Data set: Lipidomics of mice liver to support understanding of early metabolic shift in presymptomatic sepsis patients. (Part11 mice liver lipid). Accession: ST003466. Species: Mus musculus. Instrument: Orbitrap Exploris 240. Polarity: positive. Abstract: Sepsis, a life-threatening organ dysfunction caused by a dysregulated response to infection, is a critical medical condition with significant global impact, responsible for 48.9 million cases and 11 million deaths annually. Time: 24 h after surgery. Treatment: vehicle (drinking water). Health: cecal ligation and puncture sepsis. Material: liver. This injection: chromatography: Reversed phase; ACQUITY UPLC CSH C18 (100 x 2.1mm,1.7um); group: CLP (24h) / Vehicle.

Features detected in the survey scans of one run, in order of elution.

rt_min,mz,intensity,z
13.19,1074.155,1.1e6,-
13.19,723.531,1.0e6,1
13.19,801.589,1.0e6,-
13.19,751.553,1.0e6,-
13.19,753.554,9.6e5,-
13.19,849.623,7.9e5,-
13.19,755.555,7.6e5,-
13.19,1135.254,7.0e5,1
13.19,359.029,7.0e5,-
13.19,719.534,6.8e5,1
13.19,770.691,6.6e5,-
13.19,777.948,5.7e5,-
13.19,808.718,5.6e5,2
13.19,721.204,5.3e5,-
13.19,749.551,4.9e5,-
13.19,778.912,4.7e5,-
13.19,750.385,4.6e5,-
13.19,888.648,4.5e5,-
13.19,684.203,4.3e5,-
13.19,716.192,4.2e5,-
13.19,836.958,4.1e5,-
13.19,718.532,3.8e5,-
13.20,1113.335,1.2e6,-
13.20,781.576,1.1e6,2
13.20,763.561,1.1e6,-
13.20,803.590,1.1e6,-
13.20,1093.239,1.1e6,1
13.20,779.575,9.9e5,2
13.20,820.603,9.2e5,-
13.20,778.072,8.9e5,-
13.20,810.599,8.7e5,2
13.20,750.554,8.0e5,-
13.20,823.100,7.3e5,2
13.20,739.549,7.3e5,-
13.20,738.374,7.3e5,2
13.20,779.824,7.2e5,-
13.20,785.452,7.1e5,-
13.20,812.596,6.8e5,-
13.20,776.573,6.8e5,2
13.20,299.062,6.4e5,-
13.20,757.557,6.2e5,-
13.20,818.349,6.1e5,-
13.20,810.720,6.0e5,-
13.20,803.464,6.0e5,-
13.20,859.629,5.9e5,-
13.20,792.833,5.7e5,-
13.20,803.214,5.2e5,-
13.20,512.416,4.4e5,-
13.20,765.187,4.3e5,-
13.20,730.871,4.1e5,-
13.20,690.506,4.0e5,-
13.20,731.036,4.0e5,-
13.20,468.390,3.4e5,-
13.20,496.421,3.0e5,-
13.21,523.451,1.4e6,-
13.21,563.443,1.3e6,-
13.21,586.520,1.1e6,-
13.21,810.845,1.0e6,-
13.21,834.614,9.8e5,-
13.21,541.462,9.3e5,-
13.21,741.550,8.6e5,-
13.21,787.077,8.6e5,-
13.21,1012.267,8.5e5,1
13.21,779.947,7.4e5,-
13.21,760.059,7.1e5,-
13.21,881.060,7.1e5,-
13.21,969.208,6.9e5,-
13.21,825.106,6.8e5,-
13.21,791.082,6.8e5,2
13.21,768.560,6.5e5,-
13.21,770.565,6.4e5,-
13.21,967.210,6.4e5,-
13.21,762.561,5.3e5,2
13.21,764.896,4.8e5,3
13.21,786.955,4.7e5,-
13.21,698.518,4.6e5,-
13.21,438.379,4.6e5,-
13.21,845.495,4.5e5,-
13.21,579.418,4.5e5,-
13.21,1082.300,3.9e5,-
13.22,742.214,1.0e6,-
13.22,774.569,9.7e5,-
13.22,830.607,8.0e5,-
13.22,600.536,7.9e5,-
13.22,806.593,6.6e5,1
13.22,894.660,6.3e5,-
13.22,783.576,5.7e5,-
13.22,809.595,5.4e5,-
13.22,482.405,5.4e5,-
13.22,705.029,4.4e5,-
13.22,720.872,4.3e5,-
13.22,865.635,4.1e5,-
13.22,748.216,3.4e5,-
13.23,624.236,9.4e5,1
13.23,794.460,7.2e5,-
13.23,640.564,6.6e5,-
13.23,759.895,6.2e5,-
13.23,794.083,6.1e5,2
13.23,801.464,4.9e5,-
13.23,1059.256,4.1e5,-
13.23,819.852,3.7e5,-
13.24,618.582,7.2e5,-
13.24,769.565,6.4e5,-
13.24,754.890,6.4e5,3
13.24,840.117,5.6e5,-
13.24,869.645,5.5e5,-
13.24,820.103,5.5e5,-
13.24,806.969,5.0e5,-
13.24,801.714,5.0e5,-
13.24,837.988,4.9e5,-
13.24,746.887,4.6e5,-
13.24,827.107,4.4e5,-
13.24,778.577,4.4e5,-
13.24,740.552,4.1e5,-
13.24,827.233,3.8e5,-
13.24,570.457,3.8e5,-
13.24,733.545,3.7e5,-
13.25,796.085,8.1e5,-
13.25,847.122,7.1e5,-
13.25,788.956,6.9e5,-
13.25,783.326,6.7e5,-
13.25,783.453,5.0e5,-
13.25,1126.086,4.8e5,-
13.25,822.603,4.5e5,-
13.25,1125.832,4.4e5,-
13.25,756.668,4.1e5,-
13.25,734.542,3.4e5,-
13.25,771.569,3.2e5,-
13.26,808.592,7.3e5,-
13.26,756.560,7.3e5,-
13.26,761.560,6.6e5,-
13.26,750.217,6.3e5,-
13.26,660.556,4.7e5,-
13.26,790.835,4.5e5,-
13.26,808.844,4.4e5,-
13.26,815.977,4.4e5,-
13.26,819.725,4.3e5,-
13.26,770.820,4.1e5,-
13.26,768.121,4.0e5,-
13.26,540.447,2.5e5,-
13.27,780.907,7.0e5,-
13.27,798.088,6.4e5,2
13.27,823.228,5.4e5,-
13.27,823.355,4.9e5,-
13.27,740.218,4.7e5,-
13.27,818.564,4.7e5,-
13.27,834.487,4.6e5,-
13.27,915.678,4.4e5,-
13.27,665.512,4.4e5,-
13.27,745.216,4.4e5,3
13.27,1103.265,4.1e5,-
13.27,916.084,3.8e5,-
13.27,839.865,3.6e5,-
13.27,803.339,3.2e5,-
13.27,797.021,3.2e5,-
13.27,452.395,3.1e5,-
13.27,779.352,3.0e5,-
13.27,928.099,2.6e5,-
13.27,801.089,2.4e5,-
13.28,773.653,1.3e6,1
13.28,790.583,8.8e5,-
13.28,821.605,7.5e5,-
13.28,774.249,7.5e5,1
13.28,751.555,6.4e5,-
13.28,774.456,6.3e5,-
13.28,836.115,6.3e5,-
13.28,863.635,6.2e5,-
13.28,779.455,6.1e5,-
13.28,762.896,6.0e5,-
13.28,805.095,6.0e5,-
13.28,797.837,5.6e5,-
13.28,735.542,5.6e5,-
13.28,824.983,5.5e5,-
13.28,756.447,5.2e5,-
13.28,763.118,5.1e5,-
13.28,784.954,5.0e5,-
13.28,816.100,5.0e5,-
13.28,792.461,4.9e5,-
13.28,830.732,4.8e5,-
13.28,780.795,4.8e5,3
13.28,767.899,4.7e5,-
13.28,777.828,4.7e5,-
13.28,848.871,4.6e5,-
13.28,823.480,4.6e5,-
13.28,841.494,4.4e5,-
13.28,794.334,4.4e5,-
13.28,804.970,4.3e5,-
13.28,808.969,4.3e5,-
13.28,768.010,3.9e5,-
13.28,786.602,3.9e5,-
13.28,881.648,3.9e5,-
13.28,788.913,3.8e5,-
13.28,772.788,3.7e5,-
13.28,766.454,3.6e5,-
13.29,832.612,9.0e5,-
13.29,844.648,8.5e5,1
13.29,777.574,8.1e5,-
13.29,759.565,7.5e5,-
13.29,785.690,7.5e5,-
13.29,900.708,7.0e5,1
